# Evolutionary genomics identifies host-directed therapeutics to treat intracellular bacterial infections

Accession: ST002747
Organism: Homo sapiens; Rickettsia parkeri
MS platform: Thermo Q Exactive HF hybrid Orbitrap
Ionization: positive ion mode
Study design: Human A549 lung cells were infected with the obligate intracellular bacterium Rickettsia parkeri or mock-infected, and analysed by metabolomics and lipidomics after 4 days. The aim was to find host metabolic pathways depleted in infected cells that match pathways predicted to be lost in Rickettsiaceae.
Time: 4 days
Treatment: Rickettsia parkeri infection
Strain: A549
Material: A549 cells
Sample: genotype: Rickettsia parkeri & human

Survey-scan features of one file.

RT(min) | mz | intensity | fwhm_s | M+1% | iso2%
5.12 | 288.1914 | 3.0e5 | 4 | - | -
5.12 | 148.1138 | 7.3e5 | 7 | - | -
5.12 | 224.9956 | 6.8e5 | 6 | - | -
5.13 | 119.0685 | 6.3e5 | 99 | - | -
5.13 | 212.0739 | 5.2e5 | 42 | - | -
5.14 | 104.0968 | 2.1e6 | 8 | - | -
5.14 | 216.0950 | 5.1e5 | 32 | - | -
5.14 | 77.0390 | 4.8e5 | 9 | - | -
5.15 | 192.0517 | 4.0e5 | 7 | - | -
5.16 | 140.9616 | 4.8e5 | 52 | - | -
5.17 | 104.4060 | 2.7e6 | 3 | - | -
5.17 | 103.8088 | 2.6e6 | 2 | - | -
5.17 | 113.9637 | 1.5e6 | 37 | - | -
5.17 | 154.9901 | 8.5e5 | 13 | - | -
5.17 | 243.1833 | 7.2e5 | 6 | - | -
5.17 | 93.0738 | 6.2e5 | 58 | - | -
5.17 | 75.7952 | 4.0e5 | 5 | - | -
5.18 | 107.1257 | 1.7e6 | 9 | - | -
5.19 | 215.0875 | 6.2e5 | 10 | - | -
5.19 | 208.2100 | 4.7e5 | 4 | - | -
5.20 | 295.2226 | 2.9e6 | 4 | - | -
5.20 | 60.0811 | 1.6e6 | 8 | - | -
5.21 | 119.0685 | 5.0e5 | 61 | - | -
5.21 | 328.9152 | 4.4e5 | 8 | - | -
5.22 | 212.0740 | 5.5e5 | 58 | - | -
5.23 | 104.4060 | 2.5e6 | 2 | - | -
5.23 | 103.8091 | 2.4e6 | 2 | - | -
5.23 | 195.1571 | 5.2e5 | 15 | - | -
5.23 | 180.1592 | 5.0e5 | 5 | - | -
5.24 | 701.5588 | 6.3e5 | 3 | - | -
5.25 | 104.1265 | 2.9e6 | 4 | - | -
5.25 | 276.1263 | 6.7e5 | 9 | - | -
5.25 | 210.0583 | 3.4e5 | 87 | - | -
5.25 | 149.1172 | 2.4e5 | 17 | - | -
5.26 | 689.5591 | 3.4e5 | 2 | - | -
5.27 | 524.3712 | 2.9e6 | 6 | 31 | -
5.27 | 219.1742 | 2.5e5 | 6 | - | -
5.27 | 287.2327 | 4.6e5 | 4 | - | -
5.27 | 160.1161 | 2.9e5 | 9 | - | -
5.28 | 247.1732 | 2.1e6 | 7 | - | -
5.28 | 675.5432 | 8.1e5 | 3 | - | -
5.28 | 224.9956 | 5.8e5 | 10 | - | -
5.28 | 118.1226 | 2.7e5 | 35 | - | -
5.28 | 60.0575 | 2.5e5 | 2 | - | -
5.28 | 492.3078 | 2.5e5 | 4 | - | -
5.29 | 217.0885 | 5.2e5 | 102 | - | -
5.29 | 77.0390 | 3.8e5 | 2 | - | -
5.30 | 438.2976 | 1.7e6 | 9 | 27 | -
5.30 | 158.1539 | 1.7e6 | 7 | 11 | -
5.30 | 520.3396 | 6.2e5 | 12 | 33 | -
5.30 | 528.3926 | 5.0e5 | 6 | - | -
5.30 | 131.1179 | 3.6e5 | 10 | - | -
5.30 | 338.3416 | 3.1e5 | 9 | - | -
5.31 | 77.0390 | 2.9e5 | 2 | - | -
5.32 | 72.0808 | 9.3e5 | 7 | - | -
5.32 | 114.0662 | 8.8e5 | 33 | - | -
5.32 | 116.0706 | 8.5e5 | 24 | - | -
5.32 | 134.0811 | 3.1e5 | 12 | - | -
5.33 | 214.0772 | 6.2e5 | 57 | - | -
5.33 | 192.1381 | 3.1e5 | 85 | - | -
5.33 | 198.1764 | 3.0e5 | 89 | - | -
5.33 | 215.1753 | 2.8e5 | 3 | - | -
5.33 | 196.1590 | 2.4e5 | 20 | - | -
5.33 | 159.1128 | 2.6e6 | 10 | - | -
5.33 | 510.3920 | 6.6e5 | 5 | 29 | -
5.34 | 112.1121 | 3.0e6 | 8 | 8 | -
5.34 | 274.1759 | 1.5e6 | 4 | 11 | -
5.34 | 61.0398 | 1.0e6 | 2 | - | -
5.34 | 100.1120 | 7.2e5 | 24 | - | -
5.34 | 452.2768 | 2.9e5 | 8 | 32 | -
5.34 | 103.1311 | 2.5e5 | 24 | - | -
5.35 | 77.0390 | 3.6e5 | 5 | - | -
5.36 | 100.0757 | 2.2e6 | 2 | - | -
5.36 | 508.3760 | 1.5e6 | 7 | 27 | -
5.36 | 83.0604 | 1.7e6 | 2 | - | -
5.36 | 518.3220 | 3.1e5 | 9 | - | -
5.36 | 211.1328 | 2.9e5 | 18 | - | -
5.38 | 100.0756 | 2.2e6 | 3 | - | -
5.38 | 61.0398 | 1.1e6 | 10 | - | -
5.38 | 480.3446 | 8.0e5 | 3 | 26 | -
5.39 | 253.1181 | 8.4e5 | 3 | 15 | -
5.39 | 162.0760 | 5.7e5 | 59 | - | -
5.39 | 214.1054 | 2.7e5 | 11 | - | -
5.40 | 84.0808 | 2.8e6 | 6 | - | -
5.40 | 88.0215 | 1.3e6 | 13 | - | -
5.40 | 193.0443 | 1.2e6 | 12 | 9 | -
5.40 | 258.1699 | 9.1e5 | 4 | 14 | -
5.41 | 75.0998 | 2.8e5 | 34 | - | -
5.42 | 77.0390 | 4.4e5 | 4 | - | -
5.42 | 95.0491 | 4.2e5 | 89 | - | -
5.43 | 100.0759 | 1.8e6 | 2 | - | -
5.43 | 214.1015 | 6.7e5 | 9 | - | -
5.43 | 102.1277 | 2.9e6 | 6 | - | -
5.43 | 83.0604 | 1.9e6 | 5 | 6 | -
5.43 | 166.0723 | 9.4e5 | 10 | 8 | -
5.44 | 468.3083 | 2.5e6 | 6 | 24 | 5
5.44 | 302.1960 | 1.8e6 | 4 | 18 | -
5.44 | 132.1019 | 1.3e6 | 31 | 8 | -
5.44 | 482.3260 | 1.0e6 | 7 | 29 | -
5.44 | 480.3085 | 5.3e5 | 8 | 26 | -
5.44 | 290.9730 | 5.0e5 | 13 | - | -
5.44 | 285.9940 | 4.3e5 | 13 | - | -
5.44 | 362.1853 | 4.1e5 | 3 | - | -
5.44 | 234.0970 | 4.1e5 | 19 | - | -
5.44 | 148.0967 | 2.6e5 | 8 | - | -
5.45 | 135.1015 | 9.8e5 | 95 | - | -
5.45 | 148.0426 | 3.2e5 | 14 | - | -
5.45 | 487.3520 | 2.5e5 | 7 | 33 | -
5.46 | 100.0759 | 2.0e6 | 2 | - | -
5.46 | 146.0270 | 2.4e5 | 39 | - | -
5.47 | 91.0542 | 4.3e5 | 12 | - | -
5.47 | 524.3713 | 1.6e6 | 3 | 28 | 5
5.47 | 180.0689 | 4.5e5 | 8 | - | -
5.47 | 334.2950 | 2.7e5 | 5 | - | -
5.47 | 287.2328 | 2.4e5 | 3 | - | -
5.48 | 214.1012 | 5.0e5 | 6 | - | -
5.48 | 293.1905 | 3.7e5 | 6 | 45 | -
5.49 | 529.3992 | 2.6e6 | 3 | 24 | 6
5.49 | 522.3554 | 1.9e6 | 4 | 26 | -
5.49 | 68.1295 | 9.6e5 | 5 | - | -
5.49 | 77.0390 | 3.5e5 | 8 | - | -
5.49 | 104.0706 | 2.9e5 | 7 | - | -
5.49 | 585.3744 | 2.6e5 | 8 | 29 | -
5.50 | 100.0758 | 2.0e6 | 3 | - | -
5.50 | 169.2570 | 1.9e6 | 3 | - | -
5.50 | 76.0757 | 1.3e6 | 2 | - | -
5.50 | 66.1154 | 8.7e5 | 4 | - | -
5.50 | 84.1259 | 5.3e5 | 5 | - | -
5.50 | 155.0539 | 3.2e5 | 12 | - | -
5.50 | 304.1865 | 2.7e5 | 3 | - | -
5.51 | 127.0727 | 7.9e5 | 7 | - | -
5.51 | 454.2928 | 5.4e5 | 7 | 26 | -
5.51 | 224.0117 | 3.2e5 | 43 | - | -
5.52 | 84.0808 | 2.7e6 | 5 | - | -
5.52 | 510.3917 | 2.5e5 | 3 | - | -
5.53 | 244.1543 | 4.8e5 | 5 | - | -
5.54 | 76.0757 | 2.5e6 | 4 | 3 | -
5.54 | 313.1545 | 2.9e5 | 5 | - | -
5.54 | 214.1015 | 5.3e5 | 3 | - | -
5.54 | 508.3761 | 4.9e5 | 4 | 30 | -
5.55 | 214.0800 | 5.8e5 | 33 | - | -
5.55 | 214.0738 | 2.6e5 | 17 | - | -
5.56 | 175.1077 | 1.6e6 | 7 | - | -
5.56 | 440.3134 | 4.3e5 | 7 | - | -
5.56 | 102.1278 | 2.3e6 | 3 | - | -
5.56 | 259.1475 | 6.0e5 | 7 | 15 | 16
5.56 | 241.2274 | 5.2e5 | 7 | - | -
5.57 | 83.0604 | 1.5e6 | 4 | - | -
5.58 | 61.0398 | 9.5e5 | 4 | - | -
5.58 | 466.3292 | 2.9e5 | 2 | - | -
5.58 | 152.0473 | 2.3e6 | 10 | 5 | 31
5.58 | 103.0542 | 5.2e5 | 11 | - | -
5.58 | 294.1447 | 2.6e5 | 3 | - | -
5.58 | 262.1912 | 2.4e5 | 3 | - | -
5.60 | 464.3137 | 2.6e5 | 3 | - | -
5.60 | 133.0720 | 2.4e5 | 11 | - | -
5.62 | 468.3084 | 1.1e6 | 3 | 25 | -
5.63 | 438.2978 | 1.8e6 | 2 | 21 | -
5.63 | 61.0398 | 1.1e6 | 9 | - | -
5.63 | 426.1690 | 3.1e5 | 3 | 23 | -
5.63 | 214.1012 | 3.9e5 | 3 | - | -
5.63 | 480.3084 | 2.6e5 | 4 | 24 | -
5.65 | 105.1104 | 4.6e5 | 10 | - | -
5.65 | 60.0446 | 9.2e5 | 32 | - | -
5.65 | 190.0974 | 4.3e5 | 5 | - | -
5.66 | 260.1604 | 1.5e6 | 7 | 14 | -
5.66 | 279.1702 | 1.2e6 | 5 | 19 | -
5.66 | 116.0706 | 9.2e5 | 35 | 8 | -
5.66 | 130.0863 | 4.7e5 | 7 | - | -
5.66 | 133.0971 | 3.8e5 | 6 | - | -
5.66 | 357.2130 | 3.4e5 | 3 | - | -
5.66 | 205.1182 | 3.3e5 | 6 | - | -
5.66 | 246.1337 | 2.5e5 | 4 | - | -
5.67 | 85.1322 | 1.6e6 | 4 | - | -
5.67 | 114.0914 | 1.3e6 | 21 | - | -
5.68 | 88.0757 | 1.8e6 | 3 | - | -
5.68 | 102.0550 | 8.1e5 | 6 | - | -
5.68 | 117.1022 | 2.5e5 | 9 | - | -
5.69 | 83.0603 | 1.1e6 | 2 | - | -
5.69 | 60.0639 | 9.1e5 | 30 | - | -
5.69 | 159.1128 | 4.7e5 | 7 | - | -
5.70 | 60.0576 | 3.6e5 | 17 | - | -
5.71 | 88.0757 | 2.0e6 | 2 | 5 | -
5.71 | 83.0604 | 1.4e6 | 8 | - | -
5.71 | 135.1288 | 4.1e5 | 5 | - | -
5.71 | 734.4964 | 3.6e5 | 7 | 35 | -
5.72 | 482.3242 | 9.5e5 | 2 | 27 | -
5.73 | 130.0975 | 1.3e6 | 3 | 6 | -
5.73 | 137.1414 | 4.4e5 | 6 | - | -
5.73 | 70.0652 | 2.6e5 | 14 | - | -
5.74 | 185.1648 | 7.2e5 | 6 | 13 | -
5.74 | 214.0995 | 5.2e5 | 7 | - | -
5.74 | 100.0757 | 2.2e6 | 4 | - | -
5.74 | 178.0974 | 6.7e5 | 6 | 11 | -
5.74 | 480.3084 | 5.3e5 | 3 | 24 | -
5.75 | 84.0808 | 2.3e6 | 5 | - | -
5.75 | 812.5431 | 2.8e5 | 3 | 56 | -
5.75 | 430.2656 | 2.4e5 | 4 | - | -
5.76 | 127.1230 | 2.3e6 | 2 | 8 | -
5.76 | 83.0604 | 1.1e6 | 3 | - | -
5.76 | 114.0913 | 9.7e5 | 5 | - | -
5.76 | 405.9679 | 4.2e5 | 3 | - | -
5.77 | 214.1009 | 5.6e5 | 13 | - | -
5.78 | 141.9586 | 2.4e6 | 10 | - | -
5.78 | 87.0917 | 8.4e5 | 5 | - | -
5.78 | 241.2036 | 3.5e5 | 3 | 45 | -
5.78 | 134.1175 | 1.0e6 | 5 | - | -
5.78 | 454.2927 | 5.7e5 | 3 | 23 | -
5.78 | 259.1475 | 3.0e5 | 7 | 14 | -
5.79 | 290.1709 | 1.5e6 | 3 | 15 | -
5.79 | 788.5431 | 6.6e5 | 3 | 49 | -
5.79 | 274.0790 | 2.6e5 | 4 | 31 | -
5.80 | 790.5589 | 1.1e6 | 4 | 47 | 13
5.80 | 313.1546 | 6.2e5 | 3 | 19 | -
5.80 | 173.1284 | 3.3e5 | 5 | - | -
5.80 | 116.1070 | 3.0e5 | 8 | - | -
5.80 | 547.1510 | 2.7e5 | 3 | 32 | 52
5.81 | 389.2392 | 7.3e5 | 3 | 21 | -
5.81 | 760.5119 | 4.3e5 | 3 | 48 | -
5.81 | 402.2328 | 2.6e5 | 7 | - | -
5.81 | 762.5276 | 2.0e6 | 4 | 39 | 10
5.81 | 262.1106 | 1.6e6 | 5 | 12 | -
5.81 | 298.1144 | 1.1e6 | 5 | 13 | -
5.81 | 345.2131 | 7.0e5 | 3 | 15 | -
5.81 | 440.3133 | 5.7e5 | 3 | 25 | -
5.81 | 703.5747 | 4.2e5 | 5 | 42 | 13
5.81 | 227.1865 | 2.6e5 | 6 | - | -
5.81 | 305.1164 | 2.4e5 | 5 | - | -
5.82 | 152.0566 | 4.8e5 | 6 | - | -
5.83 | 228.1707 | 3.0e5 | 5 | - | -
5.84 | 90.0914 | 1.2e6 | 5 | - | -
5.84 | 114.0913 | 1.0e6 | 3 | - | -
5.84 | 734.4965 | 6.0e5 | 3 | 42 | 12
5.84 | 344.2542 | 5.3e5 | 4 | 20 | -
5.84 | 346.1971 | 4.0e5 | 3 | 13 | -
5.84 | 878.5741 | 3.9e5 | 3 | 50 | -
5.85 | 274.1759 | 2.2e6 | 3 | 15 | -
5.85 | 61.0398 | 9.4e5 | 39 | - | -
5.85 | 275.1422 | 4.5e5 | 8 | 16 | -
5.85 | 103.0614 | 3.6e5 | 4 | - | -
5.85 | 358.2071 | 3.2e5 | 7 | 20 | -
5.85 | 317.1817 | 2.8e5 | 3 | - | -
5.85 | 60.0576 | 2.6e5 | 3 | - | -
5.85 | 228.1959 | 2.4e5 | 35 | - | -
5.86 | 880.5896 | 3.9e5 | 4 | 37 | -
5.86 | 506.2608 | 3.8e5 | 3 | 24 | -
5.88 | 114.0913 | 1.1e6 | 5 | - | -
5.88 | 112.0505 | 6.5e5 | 11 | - | -
5.88 | 191.1026 | 6.3e5 | 5 | - | -
5.88 | 102.0913 | 6.0e5 | 10 | 6 | -
5.88 | 240.1017 | 5.9e5 | 5 | 17 | -
5.88 | 123.1207 | 2.6e5 | 8 | - | -
5.89 | 852.5589 | 2.7e5 | 3 | 46 | -
5.89 | 304.1864 | 2.4e5 | 6 | - | -
5.90 | 84.0808 | 1.2e6 | 5 | - | -
5.91 | 60.0576 | 3.1e5 | 6 | - | -
5.92 | 314.1806 | 4.3e5 | 8 | - | -
5.92 | 102.0549 | 4.2e5 | 6 | - | -
5.92 | 130.0499 | 2.4e5 | 6 | - | -
5.92 | 83.0603 | 1.0e6 | 2 | - | -
5.92 | 60.0639 | 9.4e5 | 8 | - | -
5.92 | 327.0079 | 5.4e5 | 91 | - | -
5.92 | 192.1130 | 3.4e5 | 5 | 13 | -
5.93 | 100.0757 | 2.1e6 | 7 | - | -
5.93 | 83.0604 | 1.0e6 | 9 | - | -
5.94 | 275.1599 | 4.2e5 | 7 | - | -
5.96 | 141.9586 | 2.4e6 | 7 | - | -
5.96 | 89.0709 | 9.8e5 | 2 | - | -
5.96 | 214.1015 | 6.4e5 | 16 | - | -
5.97 | 433.2113 | 2.5e5 | 3 | - | -
5.97 | 106.0862 | 1.6e6 | 2 | - | -
5.98 | 246.1447 | 3.9e5 | 8 | - | -
5.99 | 100.0757 | 2.1e6 | 1 | - | -
5.99 | 236.1220 | 1.1e6 | 5 | - | -
5.99 | 136.0617 | 7.9e5 | 3 | - | -
5.99 | 174.9532 | 2.6e5 | 18 | - | -
6.00 | 214.1052 | 2.3e5 | 17 | - | -
6.01 | 100.0757 | 2.1e6 | 6 | - | -
6.02 | 112.1121 | 1.3e6 | 25 | - | -
6.02 | 162.0953 | 8.0e5 | 6 | - | -
6.02 | 318.1811 | 4.9e5 | 3 | 15 | -
6.02 | 84.0444 | 4.8e5 | 6 | - | -
6.02 | 172.1192 | 3.5e5 | 5 | - | -
6.03 | 60.0576 | 3.2e5 | 4 | - | -
6.03 | 73.0760 | 2.4e5 | 59 | - | -
6.04 | 84.0808 | 8.2e5 | 3 | - | -
6.04 | 205.1182 | 5.9e5 | 5 | - | -
6.04 | 155.1007 | 3.5e5 | 5 | - | -
6.05 | 114.0913 | 9.4e5 | 3 | - | -
6.05 | 95.0604 | 3.4e5 | 6 | - | -
6.05 | 444.2449 | 2.8e5 | 5 | 23 | -
6.07 | 90.0913 | 4.6e5 | 3 | - | -
6.08 | 140.0818 | 1.2e6 | 5 | 8 | -
6.08 | 229.1181 | 4.1e5 | 6 | - | -
6.08 | 314.0915 | 3.8e5 | 9 | - | -
6.09 | 88.0757 | 7.5e5 | 34 | - | -
6.10 | 274.1759 | 5.1e5 | 5 | 19 | -
6.10 | 196.1589 | 2.5e5 | 33 | - | -
6.11 | 64.0159 | 3.9e5 | 19 | - | -
6.11 | 77.0390 | 3.8e5 | 33 | - | -
6.11 | 60.0576 | 3.4e5 | 3 | - | -
6.12 | 214.1016 | 5.2e5 | 3 | - | -
6.12 | 254.2226 | 2.4e5 | 29 | - | -
6.13 | 321.1654 | 6.7e5 | 8 | 20 | -
6.13 | 260.1603 | 3.5e5 | 5 | - | -
6.13 | 246.1447 | 3.3e5 | 5 | - | -
6.13 | 334.1607 | 3.1e5 | 5 | - | -
6.13 | 265.1545 | 6.4e5 | 5 | 16 | -
6.13 | 147.0764 | 2.8e5 | 5 | - | -
6.14 | 298.0895 | 9.5e5 | 8 | - | -
6.15 | 137.0638 | 1.8e6 | 2 | - | -
6.15 | 365.1917 | 5.9e5 | 4 | - | -
6.15 | 320.1449 | 4.9e5 | 5 | - | -
6.16 | 358.1720 | 6.6e5 | 3 | - | -
6.16 | 302.1958 | 4.4e5 | 2 | - | -
6.17 | 441.3319 | 8.3e5 | 3 | - | -
6.17 | 214.0799 | 5.7e5 | 8 | - | -
6.17 | 123.1169 | 5.3e5 | 3 | - | -
6.17 | 246.1268 | 8.1e5 | 5 | - | -
6.17 | 141.0866 | 3.6e5 | 7 | - | -
6.18 | 279.1701 | 2.3e6 | 4 | 18 | -
6.18 | 514.2867 | 1.8e6 | 3 | 23 | -
6.18 | 60.0557 | 1.7e6 | 2 | - | -
6.18 | 443.2496 | 5.3e5 | 2 | - | -
6.18 | 410.0392 | 2.7e5 | 12 | - | -
6.20 | 318.1809 | 5.3e5 | 4 | - | -
6.20 | 93.0574 | 1.2e6 | 6 | - | -
6.20 | 77.0390 | 3.6e5 | 5 | - | -
6.21 | 137.5229 | 6.0e5 | 5 | - | -
6.21 | 78.0342 | 3.1e5 | 4 | - | -
6.22 | 92.0496 | 4.0e5 | 5 | - | -
6.22 | 317.1815 | 3.5e5 | 7 | - | -
6.22 | 335.1558 | 3.0e5 | 6 | - | -
6.22 | 107.0703 | 2.6e5 | 63 | - | -
6.22 | 100.0757 | 2.2e6 | 14 | - | -
6.22 | 94.0651 | 2.2e6 | 6 | 13 | -
6.22 | 441.3320 | 1.1e6 | 2 | - | -
6.22 | 485.3580 | 6.0e5 | 2 | - | -
6.22 | 106.0289 | 3.9e5 | 5 | - | -
6.22 | 133.0758 | 3.2e5 | 4 | - | -
6.22 | 154.9902 | 2.5e5 | 7 | - | -
6.24 | 120.1018 | 4.4e5 | 7 | - | -
6.24 | 116.0818 | 4.4e5 | 5 | - | -
6.25 | 136.6209 | 6.2e5 | 5 | - | -
6.25 | 397.3059 | 3.3e5 | 2 | - | -
6.25 | 400.0104 | 2.7e5 | 12 | - | -
6.25 | 174.1236 | 2.4e5 | 2 | - | -
6.26 | 137.0962 | 3.4e5 | 3 | - | -
6.26 | 61.0528 | 1.0e6 | 5 | - | -
6.28 | 214.0773 | 6.2e5 | 28 | - | -
6.28 | 329.1402 | 4.6e5 | 4 | - | -
6.29 | 369.0127 | 2.9e5 | 14 | - | -
6.30 | 350.2073 | 4.1e5 | 4 | - | -
6.30 | 177.0868 | 3.0e5 | 7 | - | -
6.31 | 219.1363 | 5.1e5 | 4 | - | -
6.31 | 85.0284 | 4.7e5 | 5 | - | -
6.31 | 263.1422 | 4.7e5 | 4 | 20 | -
6.31 | 214.1002 | 4.7e5 | 16 | - | -
6.32 | 537.1685 | 1.5e6 | 6 | - | -
6.32 | 559.1505 | 7.8e5 | 7 | 25 | -
6.32 | 270.1545 | 7.7e5 | 6 | 10 | -
6.32 | 138.0428 | 4.8e5 | 8 | - | -
6.32 | 253.1280 | 3.7e5 | 6 | - | -
6.33 | 114.0914 | 1.1e6 | 20 | 8 | -
6.33 | 232.1291 | 2.8e5 | 3 | - | -
6.34 | 313.1253 | 1.6e6 | 5 | 13 | -
6.34 | 314.1457 | 1.4e6 | 7 | 12 | -
6.34 | 327.1408 | 4.2e5 | 4 | - | -
6.35 | 307.0437 | 1.8e6 | 8 | 11 | 8
6.35 | 215.0483 | 7.7e5 | 9 | 11 | -
6.35 | 283.1763 | 6.5e5 | 5 | 13 | -
6.35 | 110.0713 | 5.5e5 | 6 | - | -
6.35 | 412.2090 | 4.9e5 | 8 | 19 | -
6.35 | 538.1715 | 3.2e5 | 8 | - | -
6.35 | 575.1244 | 2.3e5 | 6 | - | -
6.35 | 77.0390 | 4.1e5 | 9 | - | -
6.35 | 196.1590 | 2.4e5 | 10 | - | -
6.36 | 300.1300 | 3.9e5 | 3 | - | -
6.36 | 234.1448 | 2.7e5 | 4 | - | -
6.37 | 211.1328 | 2.4e5 | 20 | - | -
6.37 | 328.2228 | 2.8e5 | 3 | - | -
6.38 | 100.0759 | 1.8e6 | 2 | - | -
6.38 | 90.0549 | 8.9e5 | 5 | - | -
6.38 | 304.1655 | 3.3e5 | 3 | 21 | -
6.39 | 225.0845 | 2.1e6 | 6 | 9 | -
6.39 | 187.0535 | 7.2e5 | 11 | - | -
6.39 | 248.1604 | 6.4e5 | 8 | - | -
6.39 | 93.0738 | 6.3e5 | 20 | - | -
6.39 | 241.0584 | 4.8e5 | 8 | - | -
6.39 | 297.1266 | 4.3e5 | 5 | 20 | -
6.39 | 247.1401 | 2.6e5 | 7 | - | -
6.39 | 546.2817 | 3.9e5 | 5 | 35 | -
6.40 | 61.0398 | 6.9e5 | 4 | - | -
6.41 | 114.0550 | 5.2e5 | 8 | - | -
6.42 | 114.0913 | 9.3e5 | 2 | - | -
6.42 | 90.0550 | 9.0e5 | 3 | - | -
6.42 | 316.2229 | 1.2e6 | 3 | 21 | -
6.42 | 420.1372 | 3.6e5 | 6 | 21 | -
6.42 | 266.1861 | 2.4e5 | 2 | - | -
6.43 | 123.0553 | 2.8e6 | 27 | - | -
